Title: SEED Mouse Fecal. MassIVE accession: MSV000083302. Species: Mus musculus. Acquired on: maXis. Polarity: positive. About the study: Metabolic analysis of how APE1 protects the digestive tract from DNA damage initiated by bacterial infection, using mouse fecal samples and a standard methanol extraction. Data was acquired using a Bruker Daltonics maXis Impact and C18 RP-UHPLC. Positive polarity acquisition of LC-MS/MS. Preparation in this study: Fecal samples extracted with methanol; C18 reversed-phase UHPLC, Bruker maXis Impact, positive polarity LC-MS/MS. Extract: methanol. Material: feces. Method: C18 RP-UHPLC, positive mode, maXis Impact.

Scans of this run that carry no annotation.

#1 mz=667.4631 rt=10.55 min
108.088   95 | 117.093   234 | 157.124   100 | 175.136   194 | 186.127   118 | 233.179   116 | 313.204   100 | 331.214   113 | 351.230   115 | 371.246   113 | 380.252   236 | 380.753   94 | 389.258   320 | 409.272   251 | 409.773   109 | 438.294   287 | 438.795   156 | 447.300   390 | 448.302   102 | 467.316   245 | 467.818   151 | 496.335   191 | 496.838   125 | 505.342   352 | 525.360   126 | 554.378   125 | 563.384   290 | 621.429   294 | 667.461   10000

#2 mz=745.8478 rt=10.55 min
99.082   90 | 117.093   175 | 133.089   63 | 157.125   104 | 175.136   112 | 233.177   81 | 381.243   65 | 389.257   100 | 391.242   83 | 409.273   69 | 410.263   105 | 438.294   107 | 439.286   114 | 446.292   66 | 447.299   92 | 449.281   66 | 467.313   88 | 468.306   120 | 475.309   70 | 496.334   62 | 497.330   106 | 505.337   94 | 526.347   97 | 526.848   65 | 555.369   115 | 563.387   94 | 621.425   87 | 679.467   113 | 681.448   83 | 737.513   92 | 739.497   80 | 745.847   10000

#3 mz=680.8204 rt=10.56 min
117.093   4578 | 175.135   3291 | 375.242   3298 | 380.252   3491 | 389.256   4351 | 402.264   3787 | 409.272   4915 | 431.285   3606 | 431.788   2446 | 433.285   4314 | 438.294   4990 | 447.299   6050 | 460.305   3665 | 460.809   2394 | 467.314   4944 | 489.327   4893 | 491.324   2751 | 496.337   2944 | 505.343   4419 | 547.370   2642 | 549.367   3118 | 563.384   4109 | 607.410   3181 | 621.428   4009 | 665.455   3643 | 678.451   7427 | 678.703   10000 | 678.955   6880 | 679.205   5093

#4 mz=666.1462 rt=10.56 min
117.094   6865 | 157.125   2388 | 175.136   5537 | 186.127   2778 | 233.179   3477 | 313.205   3521 | 351.230   3193 | 371.248   2805 | 380.251   6895 | 389.255   7812 | 409.272   7856 | 409.774   3872 | 429.289   2296 | 438.293   8037 | 438.795   3391 | 447.299   10000 | 448.303   2289 | 467.315   8784 | 467.816   3953 | 496.337   6240 | 496.839   3264 | 505.342   7729 | 506.344   2261 | 525.357   4456 | 525.860   2920 | 554.378   3074 | 563.384   7417 | 564.387   2468 | 621.428   8989 | 622.429   2715

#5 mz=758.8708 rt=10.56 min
99.082   2595 | 117.093   3862 | 133.089   2632 | 151.087   2712 | 157.125   3145 | 175.136   4019 | 374.233   2773 | 377.220   2605 | 380.251   2964 | 389.258   3762 | 403.255   4172 | 409.272   3347 | 432.274   3994 | 435.263   2622 | 438.294   4963 | 439.287   2484 | 447.298   5098 | 461.298   5298 | 467.313   3457 | 490.318   4021 | 490.818   2678 | 496.336   3354 | 505.342   3420 | 519.341   3933 | 548.360   3408 | 563.385   3918 | 577.384   2563 | 606.405   2688 | 621.426   3669 | 635.424   2576 | 679.469   3796 | 725.476   2922 | 737.513   3979 | 755.180   9609 | 755.514   10000 | 755.845   6270

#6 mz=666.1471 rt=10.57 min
117.093   5215 | 157.126   1860 | 175.136   3589 | 186.127   2087 | 233.178   2705 | 313.204   2742 | 331.215   2712 | 351.232   3066 | 371.248   2917 | 380.251   4868 | 380.754   2349 | 389.258   7080 | 409.273   6826 | 409.772   2421 | 429.290   1958 | 438.295   7573 | 438.796   3813 | 447.300   10000 | 448.305   1875 | 467.317   6895 | 467.819   4319 | 496.337   4863 | 496.838   3005 | 505.343   6646 | 525.359   3997 | 525.862   2224 | 554.379   2405 | 563.385   5547 | 621.426   7598 | 622.431   2025

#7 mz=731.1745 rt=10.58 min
117.094   145 | 157.125   84 | 175.135   132 | 233.180   105 | 347.212   70 | 380.253   78 | 388.250   97 | 389.257   110 | 405.251   100 | 409.275   92 | 417.271   95 | 438.296   122 | 446.293   142 | 447.299   178 | 460.308   80 | 467.318   103 | 475.313   106 | 475.815   84 | 496.340   72 | 504.334   120 | 505.342   159 | 533.356   124 | 563.382   95 | 621.430   99 | 637.424   74 | 679.471   123 | 682.139   71 | 682.475   85 | 728.004   85 | 728.252   90 | 728.503   341 | 728.753   296 | 729.001   274 | 729.253   152 | 729.500   120 | 731.173   10000

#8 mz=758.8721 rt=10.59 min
117.093   5879 | 123.044   3389 | 151.087   3308 | 157.126   4802 | 175.136   5088 | 233.178   3284 | 374.232   3369 | 380.252   4607 | 389.260   5889 | 403.256   4248 | 409.272   6406 | 432.277   7412 | 438.293   5239 | 447.301   6528 | 461.297   6216 | 467.317   5220 | 490.318   6973 | 490.824   3455 | 496.338   4810 | 505.341   4739 | 519.339   6094 | 519.847   3330 | 525.358   3459 | 548.361   5186 | 548.864   3528 | 563.387   5674 | 577.384   4702 | 606.404   4880 | 621.430   5698 | 679.474   5845 | 725.475   3882 | 737.512   5835 | 738.515   3467 | 755.180   7686 | 755.512   10000 | 755.852   6240

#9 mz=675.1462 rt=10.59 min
115.077   5474 | 117.092   6631 | 123.044   4514 | 137.060   4314 | 157.126   3633 | 175.136   5376 | 197.081   4395 | 313.204   4934 | 329.163   4548 | 351.229   4031 | 373.245   4468 | 375.244   4644 | 380.251   7129 | 389.257   6318 | 402.268   6636 | 409.273   10000 | 431.284   7764 | 433.285   5835 | 438.296   7407 | 438.799   4822 | 447.300   8467 | 460.308   9229 | 467.315   7280 | 467.816   4172 | 489.327   6641 | 491.327   4082 | 496.338   5044 | 505.344   8359 | 518.354   4377 | 547.373   4463 | 554.379   3967 | 563.385   5078 | 621.429   4155 | 665.453   5859 | 672.788   4395 | 673.125   3906

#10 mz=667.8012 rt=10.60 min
117.094   171 | 175.137   119 | 186.128   63 | 233.179   77 | 313.205   74 | 331.217   79 | 351.233   72 | 371.250   68 | 380.253   196 | 389.259   218 | 409.275   282 | 409.776   101 | 438.296   255 | 438.798   136 | 447.302   291 | 448.305   67 | 467.318   225 | 467.820   110 | 496.336   190 | 496.840   108 | 505.345   240 | 506.348   62 | 525.359   122 | 525.861   67 | 554.381   89 | 563.388   202 | 564.389   67 | 621.431   233 | 622.435   90 | 667.800   10000

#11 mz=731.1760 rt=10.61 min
99.083   67 | 117.094   98 | 157.126   82 | 175.137   117 | 380.254   62 | 388.250   88 | 389.258   99 | 405.253   79 | 409.277   100 | 417.271   126 | 438.298   92 | 446.296   130 | 446.793   66 | 447.301   125 | 467.319   110 | 475.314   130 | 475.816   64 | 496.339   82 | 504.337   117 | 504.838   66 | 505.343   104 | 525.359   68 | 533.360   71 | 562.377   69 | 563.387   108 | 621.430   102 | 679.472   119 | 682.478   63 | 695.469   97 | 728.257   79 | 728.502   153 | 728.753   200 | 729.001   172 | 729.255   104 | 729.506   86 | 731.175   10000

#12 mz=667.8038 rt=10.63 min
117.094   135 | 175.138   104 | 186.128   94 | 313.207   80 | 331.218   74 | 351.233   108 | 371.248   81 | 380.255   181 | 380.758   85 | 389.260   225 | 409.276   210 | 409.778   123 | 429.292   64 | 438.298   260 | 438.799   126 | 447.304   269 | 467.320   207 | 467.823   129 | 496.341   188 | 496.841   86 | 505.348   225 | 506.352   66 | 525.362   136 | 525.866   61 | 554.384   71 | 563.390   210 | 583.406   70 | 621.434   216 | 622.435   78 | 667.803   10000

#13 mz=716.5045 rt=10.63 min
117.094   205 | 157.127   101 | 175.137   124 | 361.230   95 | 380.256   102 | 389.260   126 | 395.260   129 | 409.276   119 | 419.272   141 | 424.281   146 | 438.300   143 | 447.302   155 | 453.305   160 | 453.806   97 | 467.318   110 | 477.315   93 | 482.325   147 | 482.828   95 | 496.341   98 | 505.344   116 | 511.345   116 | 535.359   92 | 540.369   110 | 563.388   127 | 593.400   95 | 621.432   156 | 651.441   120 | 667.802   126 | 668.134   90 | 679.475   141 | 709.486   108 | 714.985   310 | 716.503   10000

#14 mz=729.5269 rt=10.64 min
115.078   3109 | 117.094   6481 | 157.127   3977 | 175.137   5222 | 233.181   3455 | 359.230   3535 | 380.255   3905 | 388.253   3749 | 389.261   4673 | 409.277   5021 | 417.272   4796 | 438.297   5560 | 446.296   6079 | 447.304   7011 | 463.298   3532 | 467.317   5597 | 475.315   5892 | 496.339   4084 | 504.338   6042 | 505.347   6668 | 533.360   5332 | 533.862   3669 | 562.384   3393 | 563.391   4963 | 591.401   3728 | 621.433   5177 | 637.426   3219 | 679.477   5742 | 695.473   4703 | 725.833   7311 | 726.168   8334 | 726.240   4314 | 726.497   10000 | 728.008   3326

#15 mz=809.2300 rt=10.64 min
99.082   79 | 115.079   100 | 117.094   135 | 133.089   83 | 157.127   125 | 175.138   116 | 233.181   65 | 389.261   68 | 432.280   55 | 438.296   87 | 439.288   82 | 447.294   88 | 453.303   59 | 468.314   69 | 476.307   51 | 483.316   51 | 490.325   60 | 505.335   83 | 525.363   50 | 548.370   51 | 555.372   61 | 563.388   85 | 621.424   109 | 650.435   60 | 679.471   100 | 723.504   57 | 737.512   64 | 760.526   53 | 795.558   69 | 797.541   65 | 806.792   68 | 809.229   10000

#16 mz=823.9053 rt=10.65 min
99.083   186 | 115.078   116 | 117.095   163 | 157.126   110 | 175.138   159 | 380.257   101 | 389.259   132 | 409.277   150 | 411.256   107 | 438.300   175 | 438.802   84 | 440.278   90 | 447.306   158 | 467.320   205 | 467.822   92 | 496.339   150 | 496.848   87 | 498.323   137 | 505.345   137 | 525.365   161 | 525.864   103 | 527.340   102 | 554.382   98 | 563.386   113 | 583.402   87 | 583.909   84 | 585.388   116 | 621.429   187 | 643.431   81 | 679.475   139 | 737.520   143 | 794.547   90 | 795.566   199 | 820.568   85 | 822.250   3010 | 823.906   10000

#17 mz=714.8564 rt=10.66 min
99.084   4234 | 117.095   8306 | 157.127   4177 | 175.138   6643 | 361.231   4557 | 380.257   4554 | 389.263   5527 | 395.265   5889 | 409.280   4770 | 419.273   6385 | 424.285   8570 | 424.788   4467 | 438.300   8031 | 447.307   10000 | 453.306   6248 | 467.324   7594 | 477.318   4803 | 482.330   7582 | 496.342   5054 | 505.350   7552 | 511.353   6721 | 525.367   5784 | 535.366   4689 | 540.373   6876 | 563.395   5993 | 621.437   4593 | 651.449   5763 | 667.476   5030 | 667.807   5862 | 679.483   7528 | 709.494   6278

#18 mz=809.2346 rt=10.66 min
87.047   56 | 99.085   130 | 115.080   65 | 117.095   179 | 123.046   56 | 133.090   72 | 157.127   80 | 175.139   120 | 186.131   53 | 197.121   50 | 233.181   51 | 349.197   51 | 380.258   56 | 389.253   78 | 409.275   60 | 418.266   69 | 431.290   70 | 438.299   108 | 447.296   125 | 454.300   58 | 467.323   50 | 476.308   72 | 477.314   51 | 483.320   58 | 505.344   114 | 525.366   61 | 534.354   92 | 563.381   106 | 592.404   73 | 621.424   124 | 679.474   105 | 737.522   106 | 795.566   81 | 809.235   10000

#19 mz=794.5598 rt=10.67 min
99.085   120 | 115.079   53 | 117.095   125 | 133.091   52 | 157.127   97 | 175.138   88 | 233.182   71 | 388.258   52 | 389.264   51 | 409.276   62 | 410.266   61 | 424.281   50 | 439.290   62 | 446.299   52 | 453.305   74 | 454.301   79 | 467.325   54 | 468.314   65 | 483.320   68 | 490.326   55 | 497.338   60 | 511.353   64 | 512.343   54 | 526.354   56 | 533.363   59 | 548.368   61 | 563.394   51 | 737.524   71 | 745.523   63 | 745.858   60 | 767.536   70 | 794.559   10000

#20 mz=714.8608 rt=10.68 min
117.096   7693 | 175.140   4982 | 380.261   5361 | 389.265   7956 | 395.268   6350 | 409.282   8738 | 419.279   7663 | 424.288   9273 | 438.304   6941 | 447.309   9096 | 453.310   10000 | 467.326   8304 | 467.826   5035 | 477.321   5285 | 482.333   8723 | 496.346   5573 | 505.354   8304 | 511.353   6537 | 525.371   5538 | 540.374   6204 | 563.399   8299 | 569.397   5573 | 593.411   5033 | 621.440   7693 | 651.455   5694 | 679.488   6522 | 709.499   7193

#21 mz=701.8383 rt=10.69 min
99.085   97 | 117.096   187 | 123.046   128 | 157.129   142 | 175.139   168 | 233.183   98 | 255.132   95 | 329.167   96 | 380.260   107 | 389.264   191 | 402.275   140 | 409.280   115 | 431.296   165 | 433.297   134 | 438.305   166 | 438.810   96 | 447.310   190 | 460.320   180 | 467.327   123 | 489.341   143 | 489.841   92 | 491.339   127 | 496.347   125 | 505.353   159 | 518.361   144 | 547.382   131 | 563.398   133 | 607.431   105 | 621.440   156 | 665.468   139 | 679.481   159 | 701.836   10000

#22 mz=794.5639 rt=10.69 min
81.035   51 | 87.047   57 | 99.084   82 | 115.080   59 | 117.096   108 | 133.092   57 | 157.128   80 | 173.105   50 | 175.140   74 | 233.184   54 | 396.257   66 | 409.281   71 | 433.291   59 | 438.303   67 | 447.313   86 | 454.301   91 | 467.324   71 | 468.316   64 | 482.330   51 | 483.323   63 | 490.331   55 | 505.356   84 | 512.342   68 | 541.367   79 | 563.397   59 | 570.390   65 | 599.410   65 | 679.486   72 | 711.480   52 | 737.531   73 | 794.564   10000

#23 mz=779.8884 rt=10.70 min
87.048   78 | 99.085   66 | 117.095   97 | 157.128   69 | 175.140   77 | 233.183   71 | 403.265   57 | 424.290   64 | 432.287   72 | 438.302   65 | 446.302   75 | 447.309   76 | 453.310   89 | 461.308   68 | 467.327   63 | 475.322   93 | 482.332   69 | 490.330   73 | 490.830   62 | 497.338   90 | 504.345   60 | 505.354   73 | 511.353   72 | 519.349   64 | 533.368   60 | 563.400   63 | 577.392   66 | 621.438   58 | 679.483   73 | 723.513   62 | 731.189   85 | 731.525   58 | 776.297   137 | 776.547   120 | 776.801   82 | 779.888   10000

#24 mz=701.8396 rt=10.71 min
117.096   183 | 157.128   77 | 175.142   102 | 373.252   118 | 375.250   100 | 380.263   121 | 389.269   146 | 402.275   147 | 409.284   119 | 431.297   159 | 433.293   126 | 438.305   128 | 447.311   177 | 460.320   151 | 467.328   145 | 489.341   153 | 489.843   85 | 491.338   100 | 496.351   123 | 505.354   119 | 518.363   116 | 525.372   82 | 547.380   84 | 563.399   124 | 607.426   76 | 621.444   135 | 665.470   114 | 679.486   150 | 701.839   10000

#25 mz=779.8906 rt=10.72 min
87.049   56 | 99.085   86 | 115.081   66 | 117.096   111 | 133.092   66 | 157.130   77 | 175.140   104 | 374.245   59 | 389.264   63 | 403.265   62 | 409.283   70 | 432.288   65 | 438.304   66 | 446.300   64 | 447.310   82 | 453.311   68 | 461.310   79 | 468.322   63 | 475.324   78 | 490.330   89 | 491.339   75 | 496.352   60 | 504.348   61 | 505.354   55 | 519.351   81 | 533.368   59 | 548.375   78 | 563.399   64 | 577.899   58 | 621.446   73 | 679.490   75 | 737.531   75 | 776.299   81 | 776.550   109 | 776.802   82 | 779.891   10000

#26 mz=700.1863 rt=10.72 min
117.096   7280 | 157.129   4041 | 175.140   5977 | 233.185   3989 | 373.253   4712 | 375.252   4883 | 380.260   5747 | 389.268   6152 | 402.275   6670 | 409.283   7642 | 431.295   7812 | 431.798   4399 | 433.295   7456 | 438.305   8115 | 438.807   4583 | 447.312   10000 | 460.318   6230 | 460.821   3823 | 467.328   6382 | 489.339   7480 | 489.843   4385 | 491.339   5503 | 496.350   6157 | 505.356   6016 | 518.363   5850 | 547.384   5864 | 549.385   5420 | 563.399   5645 | 607.431   5547 | 621.443   7246 | 665.468   4417 | 679.486   8765

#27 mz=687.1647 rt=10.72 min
99.084   94 | 108.091   99 | 115.080   99 | 117.096   275 | 123.048   163 | 157.129   123 | 175.140   239 | 181.092   94 | 186.132   93 | 233.185   117 | 313.213   116 | 329.171   103 | 331.225   115 | 351.239   118 | 380.260   209 | 389.267   244 | 409.284   241 | 409.786   104 | 438.306   318 | 438.808   120 | 447.312   289 | 467.328   283 | 467.831   166 | 496.349   263 | 496.852   138 | 505.355   251 | 525.373   137 | 525.874   109 | 554.397   145 | 563.402   217 | 621.447   236 | 679.488   294 | 680.491   109 | 685.461   137 | 685.601   127 | 687.163   10000

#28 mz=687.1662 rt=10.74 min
117.096   230 | 123.047   82 | 157.130   91 | 175.141   137 | 186.132   92 | 233.184   82 | 313.211   123 | 329.173   78 | 331.225   80 | 351.239   159 | 380.263   205 | 389.267   227 | 409.284   230 | 409.787   111 | 438.307   345 | 438.808   148 | 447.313   316 | 448.319   101 | 467.330   316 | 467.831   107 | 496.350   263 | 496.852   107 | 505.357   214 | 506.360   78 | 525.374   177 | 525.874   90 | 554.397   113 | 563.403   224 | 564.403   74 | 583.413   97 | 621.444   234 | 622.452   90 | 679.487   300 | 680.495   100 | 685.600   83 | 687.165   10000

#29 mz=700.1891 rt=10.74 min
117.097   8789 | 175.141   7852 | 373.254   5713 | 375.253   6304 | 380.262   8589 | 389.269   6748 | 402.278   7642 | 402.777   4434 | 409.285   9204 | 431.298   10000 | 433.296   7632 | 438.305   9961 | 447.313   8501 | 460.322   9722 | 460.822   6055 | 467.330   9097 | 489.342   8477 | 491.342   5435 | 496.352   6113 | 505.359   7217 | 518.366   7236 | 518.866   4395 | 525.374   4292 | 547.386   5400 | 549.384   5952 | 563.401   6260 | 576.409   4265 | 607.428   6362 | 621.446   8247 | 665.475   7471 | 679.493   8901

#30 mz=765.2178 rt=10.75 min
99.085   74 | 115.081   68 | 117.096   94 | 157.129   98 | 175.142   106 | 233.186   58 | 380.261   73 | 409.285   79 | 410.275   92 | 417.280   64 | 438.305   80 | 439.296   84 | 446.305   66 | 447.312   91 | 467.828   61 | 468.321   104 | 496.348   71 | 497.341   105 | 504.348   61 | 505.357   80 | 511.357   77 | 526.364   91 | 563.402   82 | 584.406   63 | 621.446   98 | 679.493   93 | 716.517   60 | 716.852   69 | 737.529   80 | 762.532   145 | 762.780   211 | 763.031   174 | 763.280   115 | 763.537   76 | 765.217   10000

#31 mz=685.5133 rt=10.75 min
117.097   3999 | 123.048   1467 | 175.141   3428 | 186.133   1764 | 233.186   1647 | 331.223   1462 | 371.256   1532 | 380.264   3987 | 389.268   4585 | 409.283   4976 | 409.788   1969 | 438.308   4797 | 438.808   2091 | 447.312   5767 | 467.329   5132 | 467.832   2202 | 496.353   3611 | 496.855   1614 | 505.355   4216 | 525.375   2698 | 525.874   2130 | 554.394   2269 | 554.896   1674 | 563.403   4399 | 583.418   1626 | 621.445   4358 | 622.451   1520 | 679.491   5688 | 680.492   2338 | 681.976   5884 | 682.228   10000 | 682.481   9209 | 682.728   4949 | 682.980   2654

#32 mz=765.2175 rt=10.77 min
99.085   84 | 117.097   121 | 157.130   94 | 175.141   85 | 380.263   68 | 381.252   67 | 389.268   81 | 409.284   67 | 410.275   86 | 417.281   63 | 438.304   99 | 439.298   97 | 447.313   85 | 467.328   81 | 467.829   63 | 468.320   99 | 475.327   60 | 496.350   94 | 497.342   106 | 505.356   74 | 526.365   109 | 526.864   60 | 555.388   87 | 555.884   61 | 563.401   84 | 584.406   68 | 613.430   68 | 621.445   71 | 679.491   92 | 737.532   93 | 739.517   61 | 762.533   80 | 762.779   132 | 763.032   106 | 763.281   66 | 765.217   10000

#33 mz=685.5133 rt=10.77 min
117.096   3862 | 157.111   1990 | 157.129   2340 | 175.141   3604 | 233.185   2429 | 313.213   2727 | 331.225   2329 | 351.240   2421 | 371.259   2150 | 380.264   4636 | 380.764   2444 | 389.269   6113 | 409.285   7646 | 409.787   2935 | 438.307   7417 | 438.807   3853 | 447.314   8418 | 448.316   2214 | 467.329   6787 | 467.831   3838 | 496.351   7178 | 496.854   3262 | 505.358   6309 | 525.372   3904 | 525.876   2355 | 554.394   3154 | 563.401   5698 | 583.416   2039 | 621.445   6465 | 679.490   8062 | 680.492   2450 | 681.979   4514 | 682.227   7964 | 682.481   10000 | 682.728   5537

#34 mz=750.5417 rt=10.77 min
99.087   72 | 115.080   83 | 117.096   157 | 123.048   79 | 157.128   77 | 175.141   145 | 388.264   82 | 389.268   78 | 405.262   84 | 417.282   80 | 431.299   98 | 438.307   91 | 446.304   118 | 447.312   126 | 453.315   76 | 467.329   138 | 467.830   77 | 475.327   115 | 496.354   71 | 504.348   145 | 505.354   83 | 525.366   71 | 533.375   106 | 562.393   107 | 563.400   96 | 591.414   79 | 621.444   89 | 679.486   111 | 701.507   129 | 701.841   224 | 702.176   149 | 702.506   80 | 737.536   110 | 747.533   75 | 750.540   10000

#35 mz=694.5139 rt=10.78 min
117.096   6577 | 123.047   3220 | 175.141   4303 | 313.214   4129 | 351.242   3262 | 371.258   3061 | 373.255   4618 | 375.253   3563 | 380.264   4498 | 389.266   6316 | 402.276   5338 | 402.778   3017 | 409.286   8614 | 431.299   7542 | 433.298   4829 | 438.307   8198 | 447.314   6286 | 460.321   6818 | 460.822   3865 | 467.330   6015 | 467.833   3972 | 489.342   9009 | 491.342   3687 | 496.353   5834 | 505.357   4608 | 518.367   3758 | 518.866   3079 | 525.375   4086 | 547.386   4005 | 549.384   3670 | 563.399   4551 | 607.427   3299 | 621.445   3958 | 679.486   4732 | 692.486   4394 | 692.984   10000

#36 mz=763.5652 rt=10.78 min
99.086   2837 | 115.081   2383 | 117.097   4165 | 157.129   2998 | 175.142   3328 | 381.259   2603 | 389.268   2939 | 391.247   2507 | 409.284   3572 | 410.276   3669 | 438.307   4751 | 439.297   5244 | 439.801   2333 | 447.313   3345 | 467.327   2637 | 468.321   5488 | 496.346   2688 | 497.342   4155 | 497.840   2568 | 505.358   3220 | 526.363   3750 | 526.866   2571 | 555.386   3250 | 563.400   3352 | 584.406   3191 | 584.910   2272 | 613.429   2844 | 621.445   3462 | 679.490   3818 | 737.536   4050 | 739.516   2981 | 759.874   8789 | 760.207   10000 | 760.543   5537

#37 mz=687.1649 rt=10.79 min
117.097   149 | 175.140   88 | 186.133   78 | 233.185   66 | 313.211   77 | 331.223   72 | 351.240   89 | 371.256   58 | 380.262   159 | 380.766   63 | 389.268   213 | 409.285   216 | 409.787   92 | 429.303   55 | 438.307   249 | 438.809   123 | 447.312   229 | 448.317   76 | 467.329   235 | 467.831   104 | 496.352   187 | 496.851   97 | 505.357   184 | 525.373   135 | 525.876   78 | 554.394   86 | 554.896   75 | 563.400   172 | 564.404   52 | 583.416   65 | 621.445   178 | 622.447   65 | 679.490   249 | 680.492   105 | 685.475   50 | 687.164   10000

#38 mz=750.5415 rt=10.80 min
87.048   71 | 115.080   66 | 117.097   149 | 157.129   66 | 175.140   116 | 197.087   61 | 233.185   78 | 380.262   81 | 389.268   85 | 405.265   74 | 409.284   84 | 438.307   122 | 446.306   107 | 447.311   108 | 467.327   81 | 475.330   97 | 496.349   61 | 504.349   99 | 504.847   68 | 505.354   90 | 525.376   60 | 533.369   86 | 562.395   83 | 563.400   79 | 621.446   72 | 637.440   62 | 679.490   88 | 701.505   82 | 701.843   109 | 702.177   76 | 737.537   100 | 750.540   10000

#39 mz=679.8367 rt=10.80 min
99.086   1571 | 117.096   5127 | 157.110   1768 | 157.128   1788 | 175.140   3679 | 186.132   3003 | 233.185   2034 | 313.212   2761 | 331.223   1917 | 342.236   2012 | 351.240   3093 | 371.258   2411 | 380.262   6421 | 380.763   2435 | 389.269   6704 | 409.285   8296 | 409.788   2405 | 429.301   1880 | 438.306   8188 | 438.808   4375 | 447.313   8691 | 467.330   10000 | 467.831   4272 | 496.351   6558 | 496.854   3120 | 505.356   5259 | 506.359   1633 | 525.373   5342 | 525.875   1959 | 554.393   3372 | 554.896   2382 | 563.403   4258 | 583.414   2229 | 603.435   1698 | 621.446   4180 | 622.449   1501

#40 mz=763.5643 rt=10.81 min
99.086   3901 | 117.096   5635 | 157.128   4084 | 175.140   5620 | 233.184   3748 | 380.263   4751 | 381.253   3794 | 389.268   4341 | 391.248   3682 | 409.284   6094 | 410.274   6812 | 438.306   7222 | 439.299   8389 | 447.311   7363 | 467.327   5264 | 468.318   7393 | 468.823   4331 | 496.347   4197 | 497.344   7446 | 505.358   5400 | 525.369   4075 | 526.364   6719 | 526.865   3962 | 555.388   6313 | 563.401   4937 | 584.407   6172 | 613.430   4578 | 621.444   5903 | 679.487   6592 | 681.469   4922 | 737.535   6372 | 739.512   5479 | 759.874   10000 | 760.204   8911 | 760.547   6538 | 760.872   3662
